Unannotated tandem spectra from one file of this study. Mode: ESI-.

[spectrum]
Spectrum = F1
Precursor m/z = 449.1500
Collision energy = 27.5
| ProductMz | Rel. Int. |
| :-: | :-: |
| 392.195 | 14 |
| 391.192 | 100 |
| 256.179 | 4 |
| 255.176 | 52 |
| 164.048 | 10 |
| 153.020 | 24 |
| 135.009 | 50 |
| 133.066 | 4 |
| 132.058 | 13 |
| 91.019 | 29 |
| 59.014 | 5 |

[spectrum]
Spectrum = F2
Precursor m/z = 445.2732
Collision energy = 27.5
| ProductMz | Rel. Int. |
| :-: | :-: |
| 264.194 | 46 |
| 177.013 | 62 |
| 78.996 | 40 |
| 59.014 | 100 |

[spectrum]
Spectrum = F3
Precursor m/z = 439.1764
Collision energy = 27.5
| ProductMz | Rel. Int. |
| :-: | :-: |
| 439.174 | 100 |
| 363.124 | 12 |
| 251.056 | 5 |
| 219.066 | 4 |
| 215.107 | 9 |
| 188.116 | 4 |
| 187.113 | 54 |
| 183.066 | 5 |
| 164.048 | 9 |
| 151.004 | 24 |
| 147.045 | 4 |
| 135.045 | 4 |
| 132.058 | 16 |
| 119.050 | 27 |
| 107.014 | 9 |
| 97.066 | 6 |
| 83.014 | 6 |
| 65.003 | 8 |

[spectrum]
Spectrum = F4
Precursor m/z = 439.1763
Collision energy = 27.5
| ProductMz | Rel. Int. |
| :-: | :-: |
| 439.173 | 100 |
| 325.107 | 7 |
| 319.154 | 6 |
| 319.116 | 5 |
| 293.140 | 18 |
| 285.114 | 7 |
| 229.124 | 7 |
| 215.108 | 21 |
| 201.129 | 5 |
| 179.071 | 7 |
| 165.056 | 19 |
| 151.004 | 29 |
| 145.030 | 5 |
| 139.076 | 7 |
| 119.050 | 90 |
| 107.014 | 11 |
| 83.014 | 5 |
| 65.003 | 8 |

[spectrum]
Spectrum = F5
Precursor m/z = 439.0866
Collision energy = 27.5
| ProductMz | Rel. Int. |
| :-: | :-: |
| 96.970 | 100 |
| 96.961 | 13 |
| 78.959 | 45 |

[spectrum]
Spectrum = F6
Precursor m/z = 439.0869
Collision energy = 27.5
| ProductMz | Rel. Int. |
| :-: | :-: |
| 96.970 | 100 |
| 96.961 | 15 |
| 78.959 | 48 |

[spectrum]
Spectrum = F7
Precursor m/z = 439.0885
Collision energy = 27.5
| ProductMz | Rel. Int. |
| :-: | :-: |
| 96.970 | 100 |
| 96.960 | 88 |
| 79.957 | 2 |
| 78.959 | 46 |

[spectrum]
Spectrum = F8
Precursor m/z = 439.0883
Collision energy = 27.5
| ProductMz | Rel. Int. |
| :-: | :-: |
| 96.970 | 100 |
| 96.960 | 45 |
| 78.959 | 46 |

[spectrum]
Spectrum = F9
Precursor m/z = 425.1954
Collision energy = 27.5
| ProductMz | Rel. Int. |
| :-: | :-: |
| 425.194 | 100 |
| 422.443 | 40 |
| 85.030 | 41 |
| 59.014 | 48 |
| 55.031 | 30 |

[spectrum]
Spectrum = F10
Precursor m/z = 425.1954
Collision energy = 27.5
| ProductMz | Rel. Int. |
| :-: | :-: |
| 425.194 | 100 |
| 422.443 | 40 |
| 85.030 | 41 |
| 59.014 | 48 |
| 55.031 | 30 |

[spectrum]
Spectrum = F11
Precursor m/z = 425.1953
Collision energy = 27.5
| ProductMz | Rel. Int. |
| :-: | :-: |
| 425.191 | 81 |
| 263.129 | 29 |
| 219.140 | 88 |
| 203.975 | 30 |
| 201.127 | 35 |
| 161.044 | 29 |
| 113.025 | 33 |
| 110.051 | 31 |
| 101.024 | 34 |
| 89.025 | 29 |
| 85.030 | 31 |
| 71.014 | 50 |
| 59.014 | 100 |

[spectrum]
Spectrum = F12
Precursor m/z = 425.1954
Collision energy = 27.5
| ProductMz | Rel. Int. |
| :-: | :-: |
| 425.189 | 100 |
| 263.129 | 75 |
| 219.139 | 53 |
| 203.108 | 35 |
| 201.128 | 45 |
| 97.030 | 27 |
| 89.025 | 44 |
| 85.030 | 51 |
| 84.021 | 28 |
| 78.959 | 44 |
| 71.014 | 67 |
| 61.988 | 31 |
| 59.014 | 87 |

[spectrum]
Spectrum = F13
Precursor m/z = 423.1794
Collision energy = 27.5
| ProductMz | Rel. Int. |
| :-: | :-: |
| 423.180 | 100 |
| 229.001 | 12 |
| 187.099 | 16 |
| 130.053 | 11 |
| 125.098 | 12 |
| 115.077 | 12 |
| 113.025 | 11 |
| 101.025 | 13 |
| 97.066 | 9 |
| 85.029 | 29 |
| 77.913 | 10 |
| 71.014 | 17 |
| 59.014 | 32 |
| 57.034 | 10 |

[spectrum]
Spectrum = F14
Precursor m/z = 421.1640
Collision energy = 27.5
| ProductMz | Rel. Int. |
| :-: | :-: |
| 421.163 | 56 |
| 351.998 | 28 |
| 288.828 | 29 |
| 284.133 | 28 |
| 101.025 | 58 |
| 89.025 | 33 |
| 85.029 | 38 |
| 71.014 | 44 |
| 59.014 | 100 |

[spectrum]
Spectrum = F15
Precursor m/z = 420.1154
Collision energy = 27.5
| ProductMz | Rel. Int. |
| :-: | :-: |
| 195.067 | 5 |
| 61.988 | 100 |
| 59.014 | 8 |

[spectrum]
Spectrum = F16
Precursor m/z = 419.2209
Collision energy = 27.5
| ProductMz | Rel. Int. |
| :-: | :-: |
| 403.862 | 15 |
| 293.080 | 15 |
| 163.004 | 21 |
| 121.030 | 52 |
| 119.050 | 38 |
| 88.035 | 12 |
| 87.094 | 14 |
| 61.988 | 100 |
| 59.014 | 36 |
| 53.898 | 12 |

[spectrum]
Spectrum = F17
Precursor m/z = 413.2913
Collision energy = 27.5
| ProductMz | Rel. Int. |
| :-: | :-: |
| 213.718 | 2 |
| 71.384 | 3 |
| 71.381 | 2 |
| 59.014 | 100 |

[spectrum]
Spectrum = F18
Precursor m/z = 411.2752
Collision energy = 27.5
| ProductMz | Rel. Int. |
| :-: | :-: |
| 71.547 | 3 |
| 59.014 | 100 |

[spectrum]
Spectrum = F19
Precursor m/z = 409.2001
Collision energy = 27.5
| ProductMz | Rel. Int. |
| :-: | :-: |
| 409.199 | 35 |
| 307.600 | 28 |
| 153.322 | 29 |
| 120.675 | 27 |
| 120.171 | 27 |
| 98.206 | 39 |
| 96.592 | 31 |
| 85.030 | 97 |
| 69.628 | 100 |
| 69.624 | 99 |
| 59.014 | 92 |
| 56.272 | 27 |

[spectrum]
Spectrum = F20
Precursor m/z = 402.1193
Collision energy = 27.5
| ProductMz | Rel. Int. |
| :-: | :-: |
| 340.869 | 32 |
| 329.703 | 42 |
| 230.244 | 47 |
| 213.089 | 33 |
| 185.957 | 42 |
| 121.030 | 68 |
| 119.050 | 37 |
| 79.943 | 33 |
| 61.988 | 100 |
| 59.014 | 90 |
| 53.063 | 33 |

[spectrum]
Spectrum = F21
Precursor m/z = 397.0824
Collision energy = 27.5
| ProductMz | Rel. Int. |
| :-: | :-: |
| 340.127 | 13 |
| 339.124 | 100 |
| 309.112 | 4 |
| 237.077 | 7 |
| 220.069 | 3 |
| 219.066 | 31 |
| 207.067 | 2 |
| 189.056 | 10 |
| 157.066 | 2 |
| 145.066 | 8 |
| 130.043 | 2 |
| 120.054 | 3 |
| 119.050 | 85 |

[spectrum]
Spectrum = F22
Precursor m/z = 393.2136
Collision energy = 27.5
| ProductMz | Rel. Int. |
| :-: | :-: |
| 59.014 | 100 |

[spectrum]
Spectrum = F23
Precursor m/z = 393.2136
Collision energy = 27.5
| ProductMz | Rel. Int. |
| :-: | :-: |
| 59.014 | 100 |

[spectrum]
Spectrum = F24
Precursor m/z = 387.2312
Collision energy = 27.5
| ProductMz | Rel. Int. |
| :-: | :-: |
| 145.902 | 37 |
| 141.017 | 39 |
| 71.021 | 40 |
| 71.014 | 50 |
| 59.014 | 100 |

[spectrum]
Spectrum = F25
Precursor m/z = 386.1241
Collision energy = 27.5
| ProductMz | Rel. Int. |
| :-: | :-: |
| 107.864 | 31 |
| 62.023 | 28 |
| 61.988 | 100 |
| 55.969 | 27 |

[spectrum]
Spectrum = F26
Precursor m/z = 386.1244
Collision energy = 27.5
| ProductMz | Rel. Int. |
| :-: | :-: |
| 343.710 | 31 |
| 315.254 | 59 |
| 119.050 | 34 |
| 98.001 | 35 |
| 89.041 | 27 |
| 61.988 | 94 |
| 59.014 | 100 |

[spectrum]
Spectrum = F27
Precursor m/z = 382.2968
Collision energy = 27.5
| ProductMz | Rel. Int. |
| :-: | :-: |
| 59.014 | 100 |

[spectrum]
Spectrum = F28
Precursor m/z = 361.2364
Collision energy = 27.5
| ProductMz | Rel. Int. |
| :-: | :-: |
| 361.236 | 17 |
| 280.237 | 12 |
| 279.233 | 100 |
| 59.014 | 17 |

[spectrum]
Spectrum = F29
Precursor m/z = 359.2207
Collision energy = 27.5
| ProductMz | Rel. Int. |
| :-: | :-: |
| 359.221 | 16 |
| 278.221 | 12 |
| 277.217 | 100 |
| 59.014 | 24 |

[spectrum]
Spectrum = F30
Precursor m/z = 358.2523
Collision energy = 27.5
| ProductMz | Rel. Int. |
| :-: | :-: |
| 315.199 | 53 |
| 311.240 | 42 |
| 271.208 | 98 |
| 268.923 | 41 |
| 217.158 | 100 |
| 149.905 | 43 |
| 127.144 | 44 |
| 122.037 | 43 |
| 95.050 | 75 |
| 73.884 | 39 |
| 73.030 | 45 |
| 59.014 | 77 |
| 54.965 | 39 |
| 52.001 | 39 |

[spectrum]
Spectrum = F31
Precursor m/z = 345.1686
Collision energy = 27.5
| ProductMz | Rel. Int. |
| :-: | :-: |
| 264.169 | 10 |
| 263.165 | 100 |
| 221.155 | 10 |
| 220.179 | 7 |
| 219.176 | 63 |
| 179.145 | 5 |
| 81.035 | 19 |

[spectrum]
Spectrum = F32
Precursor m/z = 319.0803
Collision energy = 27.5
| ProductMz | Rel. Int. |
| :-: | :-: |
| 319.081 | 100 |
| 283.104 | 34 |
| 228.984 | 16 |
| 71.014 | 13 |

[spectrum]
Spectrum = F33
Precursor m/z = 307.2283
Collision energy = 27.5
| ProductMz | Rel. Int. |
| :-: | :-: |
| 307.228 | 100 |
| 69.621 | 1 |

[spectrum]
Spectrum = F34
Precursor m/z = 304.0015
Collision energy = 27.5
| ProductMz | Rel. Int. |
| :-: | :-: |
| 304.002 | 10 |
| 204.000 | 4 |
| 161.990 | 18 |
| 161.012 | 5 |
| 160.016 | 4 |
| 61.988 | 100 |
| 59.014 | 9 |

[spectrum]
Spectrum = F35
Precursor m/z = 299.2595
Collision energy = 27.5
| ProductMz | Rel. Int. |
| :-: | :-: |
| 299.259 | 49 |
| 59.014 | 100 |

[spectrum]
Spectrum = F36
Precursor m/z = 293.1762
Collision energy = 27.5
| ProductMz | Rel. Int. |
| :-: | :-: |
| 293.176 | 7 |
| 237.109 | 5 |
| 236.105 | 70 |
| 222.158 | 7 |
| 221.155 | 100 |
| 220.147 | 51 |
| 218.094 | 2 |
| 205.123 | 9 |
| 192.116 | 8 |
| 177.092 | 6 |
| 71.014 | 9 |

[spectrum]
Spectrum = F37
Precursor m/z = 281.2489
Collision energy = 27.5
| ProductMz | Rel. Int. |
| :-: | :-: |
| 281.249 | 100 |
| 243.214 | 1 |
| 71.163 | 1 |

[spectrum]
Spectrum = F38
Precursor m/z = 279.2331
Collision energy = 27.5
| ProductMz | Rel. Int. |
| :-: | :-: |
| 279.233 | 100 |
| 69.527 | 3 |

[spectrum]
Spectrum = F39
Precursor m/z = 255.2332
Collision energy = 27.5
| ProductMz | Rel. Int. |
| :-: | :-: |
| 255.233 | 100 |
| 235.731 | 1 |
| 69.189 | 1 |
| 69.185 | 5 |

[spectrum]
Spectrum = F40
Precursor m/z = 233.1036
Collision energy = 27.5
| ProductMz | Rel. Int. |
| :-: | :-: |
| 233.104 | 96 |
| 218.073 | 6 |
| 217.072 | 100 |
| 161.064 | 4 |
| 150.009 | 3 |
| 149.010 | 72 |
| 136.973 | 2 |
| 134.994 | 8 |
| 93.001 | 2 |
| 74.991 | 9 |

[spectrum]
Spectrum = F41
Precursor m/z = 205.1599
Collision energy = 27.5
| ProductMz | Rel. Int. |
| :-: | :-: |
| 205.160 | 100 |
| 189.129 | 2 |
| 69.492 | 1 |

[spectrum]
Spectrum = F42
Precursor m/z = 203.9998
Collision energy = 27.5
| ProductMz | Rel. Int. |
| :-: | :-: |
| 126.093 | 3 |
| 61.988 | 100 |
| 61.018 | 2 |
| 60.017 | 8 |
| 59.014 | 19 |

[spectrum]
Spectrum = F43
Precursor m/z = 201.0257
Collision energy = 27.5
| ProductMz | Rel. Int. |
| :-: | :-: |
| 201.026 | 12 |
| 157.036 | 5 |
| 59.014 | 100 |

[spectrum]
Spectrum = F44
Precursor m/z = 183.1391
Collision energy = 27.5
| ProductMz | Rel. Int. |
| :-: | :-: |
| 183.139 | 100 |

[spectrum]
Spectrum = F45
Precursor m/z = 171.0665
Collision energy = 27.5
| ProductMz | Rel. Int. |
| :-: | :-: |
| 128.080 | 3 |
| 127.077 | 100 |
| 109.066 | 9 |
| 59.014 | 5 |

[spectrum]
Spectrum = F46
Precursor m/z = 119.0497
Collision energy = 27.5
| ProductMz | Rel. Int. |
| :-: | :-: |
| 119.050 | 100 |
| 101.924 | 35 |
| 88.921 | 16 |
| 61.988 | 39 |

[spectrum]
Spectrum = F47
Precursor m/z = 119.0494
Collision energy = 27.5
| ProductMz | Rel. Int. |
| :-: | :-: |
| 119.050 | 100 |
| 101.930 | 5 |
| 101.924 | 29 |
| 91.863 | 5 |
| 61.988 | 23 |

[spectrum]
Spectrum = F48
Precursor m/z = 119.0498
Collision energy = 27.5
| ProductMz | Rel. Int. |
| :-: | :-: |
| 119.050 | 100 |
| 108.124 | 4 |
| 93.035 | 6 |
| 61.988 | 6 |

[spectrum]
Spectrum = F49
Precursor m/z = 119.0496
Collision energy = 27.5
| ProductMz | Rel. Int. |
| :-: | :-: |
| 119.050 | 100 |
| 101.924 | 23 |
| 67.057 | 6 |
| 61.988 | 55 |
| 59.014 | 5 |

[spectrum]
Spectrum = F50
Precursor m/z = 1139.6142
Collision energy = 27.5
| ProductMz | Rel. Int. |
| :-: | :-: |
| 678.500 | 3 |
| 677.497 | 2 |
| 462.113 | 6 |
| 461.109 | 100 |
| 446.086 | 23 |
| 313.036 | 3 |
| 299.056 | 7 |
| 298.048 | 12 |
| 297.041 | 8 |
| 284.032 | 8 |
| 283.025 | 34 |
| 269.046 | 3 |
| 256.034 | 2 |
| 255.030 | 50 |

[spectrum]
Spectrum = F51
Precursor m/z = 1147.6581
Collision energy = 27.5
| ProductMz | Rel. Int. |
| :-: | :-: |
| 392.195 | 8 |
| 391.192 | 100 |
| 289.145 | 14 |
| 271.134 | 18 |
| 227.145 | 4 |
| 187.040 | 2 |
| 145.066 | 2 |
| 130.043 | 2 |
| 119.050 | 69 |

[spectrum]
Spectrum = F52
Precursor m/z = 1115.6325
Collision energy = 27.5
| ProductMz | Rel. Int. |
| :-: | :-: |
| 392.196 | 6 |
| 391.192 | 100 |
| 289.145 | 13 |
| 271.134 | 19 |
| 227.145 | 4 |
| 120.054 | 3 |
| 119.050 | 96 |

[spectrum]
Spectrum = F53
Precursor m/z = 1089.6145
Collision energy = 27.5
| ProductMz | Rel. Int. |
| :-: | :-: |
| 422.205 | 7 |
| 421.202 | 100 |
| 363.124 | 3 |
| 287.129 | 4 |
| 257.082 | 2 |
| 243.065 | 3 |
| 185.022 | 5 |
| 119.050 | 6 |
| 110.985 | 2 |

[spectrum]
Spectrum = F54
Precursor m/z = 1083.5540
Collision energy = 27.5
| ProductMz | Rel. Int. |
| :-: | :-: |
| 408.190 | 8 |
| 407.187 | 100 |
| 305.140 | 2 |
| 287.129 | 29 |
| 243.139 | 4 |
| 161.025 | 2 |
| 119.050 | 63 |

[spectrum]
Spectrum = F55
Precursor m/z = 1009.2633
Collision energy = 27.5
| ProductMz | Rel. Int. |
| :-: | :-: |
| 578.159 | 11 |
| 577.156 | 100 |
| 576.144 | 9 |
| 575.143 | 6 |
| 457.115 | 5 |
| 431.099 | 5 |
| 395.078 | 3 |
| 383.078 | 19 |
| 365.066 | 3 |
| 353.067 | 28 |
| 325.072 | 4 |
| 323.056 | 2 |
| 311.056 | 6 |
| 297.077 | 13 |
| 295.061 | 3 |
| 283.061 | 6 |
| 117.035 | 4 |
| 85.030 | 4 |

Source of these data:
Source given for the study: Rhynchosia volubilis
Mass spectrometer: Q Exactive
Study: Reference metabolome of Rhynchosia volubilis, several tissues, redundant spectra removed
